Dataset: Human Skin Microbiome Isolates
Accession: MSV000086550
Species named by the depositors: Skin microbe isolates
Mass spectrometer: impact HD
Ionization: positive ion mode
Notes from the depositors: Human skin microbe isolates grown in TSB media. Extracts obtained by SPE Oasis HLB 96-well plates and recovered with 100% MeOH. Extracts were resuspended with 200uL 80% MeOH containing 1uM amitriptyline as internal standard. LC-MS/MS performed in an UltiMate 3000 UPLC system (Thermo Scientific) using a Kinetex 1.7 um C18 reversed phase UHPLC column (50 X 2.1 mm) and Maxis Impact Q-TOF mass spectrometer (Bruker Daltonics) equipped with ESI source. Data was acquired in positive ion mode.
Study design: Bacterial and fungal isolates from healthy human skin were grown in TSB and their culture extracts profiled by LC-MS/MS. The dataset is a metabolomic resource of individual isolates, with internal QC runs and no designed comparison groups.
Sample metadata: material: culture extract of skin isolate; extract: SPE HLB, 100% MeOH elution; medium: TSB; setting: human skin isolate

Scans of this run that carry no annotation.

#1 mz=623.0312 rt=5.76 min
#|mz|Relative
1|289.931|572
2|291.927|404
3|331.944|1131
4|351.952|697
5|393.964|2073
6|395.958|414
7|413.971|1487
8|415.966|1106
9|455.984|1761
10|457.980|577
11|475.990|1987
12|477.984|3468
13|540.004|9819
14|541.006|902
15|558.014|2966
16|623.031|10000

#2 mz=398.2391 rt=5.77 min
#|mz|Relative
1|340.345|1089
2|398.237|10000

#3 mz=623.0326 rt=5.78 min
#|mz|Relative
1|269.924|523
2|289.933|722
3|290.916|456
4|331.945|1287
5|351.951|924
6|353.947|465
7|373.958|434
8|393.964|2311
9|413.970|1451
10|415.968|1310
11|455.983|1928
12|457.978|548
13|475.990|2186
14|477.986|3869
15|540.004|10000
16|541.007|904
17|558.016|3220
18|623.031|9201

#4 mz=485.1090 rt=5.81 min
#|mz|Relative
1|211.061|828
2|485.111|10000

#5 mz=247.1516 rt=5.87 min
#|mz|Relative
1|107.034|679
2|120.055|2314
3|124.061|10000
4|148.064|1613
5|154.051|1281
6|165.096|787
7|189.098|548
8|217.115|926

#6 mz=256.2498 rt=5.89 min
#|mz|Relative
1|79.022|224
2|88.045|1006
3|102.063|1132
4|116.080|426
5|130.097|268
6|130.977|173
7|135.093|176
8|144.116|199
9|148.989|255
10|158.135|199
11|256.250|10000

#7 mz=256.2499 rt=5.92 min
#|mz|Relative
1|69.037|117
2|83.054|106
3|88.046|918
4|95.058|160
5|97.036|167
6|97.072|141
7|100.049|197
8|102.063|1187
9|112.085|127
10|114.067|139
11|116.081|266
12|130.096|185
13|144.113|166
14|145.120|120
15|148.993|121
16|158.131|285
17|172.149|205
18|256.249|10000

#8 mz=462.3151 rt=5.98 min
#|mz|Relative
1|223.048|132
2|238.053|142
3|350.187|1230
4|351.189|284
5|381.284|113
6|459.348|144
7|462.315|10000

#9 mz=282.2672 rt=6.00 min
#|mz|Relative
1|69.037|6533
2|83.054|9297
3|93.040|7021
4|95.056|6831
5|97.035|6489
6|97.072|10000
7|100.047|5054
8|107.057|7534
9|109.073|4021
10|111.053|5762
11|114.064|5225
12|121.075|6401
13|125.070|3303
14|135.092|9307
15|149.109|6279
16|240.254|5151
17|247.228|3049
18|282.266|5244

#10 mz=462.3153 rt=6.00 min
#|mz|Relative
1|223.048|170
2|238.057|152
3|333.162|198
4|350.186|1307
5|351.189|469
6|352.188|152
7|381.284|250
8|459.347|221
9|460.319|164
10|462.314|10000

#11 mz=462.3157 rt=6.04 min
#|mz|Relative
1|171.116|254
2|333.193|222
3|350.189|824
4|352.203|248
5|459.338|261
6|460.352|319
7|462.315|10000

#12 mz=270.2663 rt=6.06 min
#|mz|Relative
1|88.046|1019
2|102.063|673
3|121.073|420
4|214.200|469
5|270.266|10000

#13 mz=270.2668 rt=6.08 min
#|mz|Relative
1|88.046|858
2|102.062|1161
3|116.080|708
4|124.060|343
5|254.235|303
6|270.266|10000

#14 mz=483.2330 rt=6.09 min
#|mz|Relative
1|142.915|6597
2|144.911|815
3|283.250|448
4|483.232|10000

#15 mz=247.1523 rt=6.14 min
#|mz|Relative
1|107.033|700
2|120.053|1687
3|124.061|10000
4|148.064|1779
5|149.068|490
6|154.053|1334
7|165.092|850
8|189.095|648

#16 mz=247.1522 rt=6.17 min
#|mz|Relative
1|70.032|800
2|83.028|609
3|107.033|1343
4|120.055|1792
5|124.061|10000
6|148.064|2825
7|154.051|1600
8|165.092|1270
9|189.093|496

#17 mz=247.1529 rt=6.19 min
#|mz|Relative
1|83.028|488
2|107.031|316
3|120.054|1038
4|124.061|10000
5|125.063|435
6|148.064|2073
7|154.049|406
8|165.093|423

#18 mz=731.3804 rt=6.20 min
#|mz|Relative
1|194.985|329
2|195.065|77
3|211.062|143
4|511.190|63
5|519.285|57
6|520.297|456
7|521.304|177
8|522.305|71
9|644.003|103
10|658.310|83
11|659.333|58
12|675.318|313
13|676.322|151
14|677.336|56
15|714.385|471
16|715.388|274
17|716.382|144
18|731.382|10000

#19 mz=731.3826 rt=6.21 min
#|mz|Relative
1|194.985|214
2|195.067|119
3|211.064|133
4|511.197|99
5|520.299|587
6|521.300|264
7|522.298|77
8|537.303|64
9|658.312|88
10|675.318|388
11|676.322|158
12|677.322|76
13|714.381|649
14|715.382|296
15|716.378|107
16|717.382|55
17|731.383|10000

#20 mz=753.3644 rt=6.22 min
#|mz|Relative
1|198.959|59
2|558.269|139
3|559.282|77
4|579.529|112
5|753.365|10000

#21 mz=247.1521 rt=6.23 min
#|mz|Relative
1|70.032|439
2|103.025|399
3|107.030|544
4|120.054|710
5|124.061|10000
6|148.064|2520
7|154.051|871
8|165.093|1271
9|189.095|538

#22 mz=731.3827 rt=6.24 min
#|mz|Relative
1|194.985|296
2|195.067|86
3|211.061|238
4|299.097|53
5|464.232|65
6|520.299|469
7|521.301|227
8|522.303|82
9|537.298|64
10|567.252|68
11|658.319|81
12|675.318|459
13|676.319|147
14|677.313|74
15|714.382|524
16|715.383|345
17|716.385|150
18|731.382|10000

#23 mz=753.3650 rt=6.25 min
#|mz|Relative
1|198.957|89
2|523.463|56
3|558.276|177
4|559.274|103
5|579.531|149
6|580.545|84
7|751.453|90
8|753.365|10000

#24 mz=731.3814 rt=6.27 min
#|mz|Relative
1|184.059|238
2|194.985|2106
3|195.067|199
4|261.707|208
5|520.301|491
6|521.298|217
7|535.468|199
8|559.462|214
9|644.017|220
10|675.317|497
11|676.320|229
12|714.385|782
13|715.372|333
14|728.312|220
15|729.479|283
16|731.383|10000

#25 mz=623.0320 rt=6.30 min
#|mz|Relative
1|269.924|447
2|289.931|621
3|329.948|439
4|331.945|1041
5|351.951|823
6|353.949|483
7|373.958|432
8|393.964|2288
9|413.970|1435
10|415.968|1355
11|455.982|1932
12|457.978|674
13|475.990|2163
14|477.985|3629
15|540.004|10000
16|541.006|1115
17|558.015|3363
18|623.031|9720

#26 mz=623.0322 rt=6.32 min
#|mz|Relative
1|269.924|485
2|289.932|556
3|291.927|451
4|331.944|1049
5|351.952|954
6|353.947|551
7|393.964|2233
8|395.961|440
9|413.972|1494
10|415.966|1577
11|455.984|2212
12|457.979|785
13|475.990|2320
14|477.986|4026
15|540.004|10000
16|541.009|1006
17|558.015|3332
18|623.031|9910

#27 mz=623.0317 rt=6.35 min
#|mz|Relative
1|269.925|460
2|289.932|807
3|290.916|497
4|331.944|1325
5|333.940|425
6|351.952|982
7|353.947|534
8|393.964|2270
9|395.960|502
10|413.971|1491
11|415.966|1294
12|455.982|1949
13|475.989|2117
14|477.985|3706
15|540.004|10000
16|541.006|771
17|558.014|3384
18|623.032|9714

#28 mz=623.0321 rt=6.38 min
#|mz|Relative
1|287.935|472
2|289.932|695
3|290.915|433
4|291.926|441
5|331.945|1123
6|351.953|829
7|373.958|432
8|393.965|1992
9|413.971|1417
10|415.967|1325
11|455.983|1613
12|457.980|586
13|475.990|2271
14|477.986|3995
15|540.004|10000
16|541.006|955
17|558.015|2970
18|623.031|9221

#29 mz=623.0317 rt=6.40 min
#|mz|Relative
1|125.966|461
2|269.925|508
3|289.932|747
4|331.945|1587
5|351.952|874
6|353.946|506
7|393.963|2107
8|413.971|1456
9|415.966|1506
10|455.983|2143
11|457.978|605
12|475.991|2065
13|477.986|4159
14|540.004|9985
15|541.005|973
16|558.015|3544
17|559.020|449
18|623.032|10000

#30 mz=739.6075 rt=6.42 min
#|mz|Relative
1|194.988|293
2|198.957|1405
3|216.965|229
4|287.186|246
5|381.290|10000
6|382.291|2177
7|383.298|270
8|385.228|683
9|475.236|410
10|565.521|525
11|566.520|290
12|599.499|276
13|600.503|193
14|644.012|346
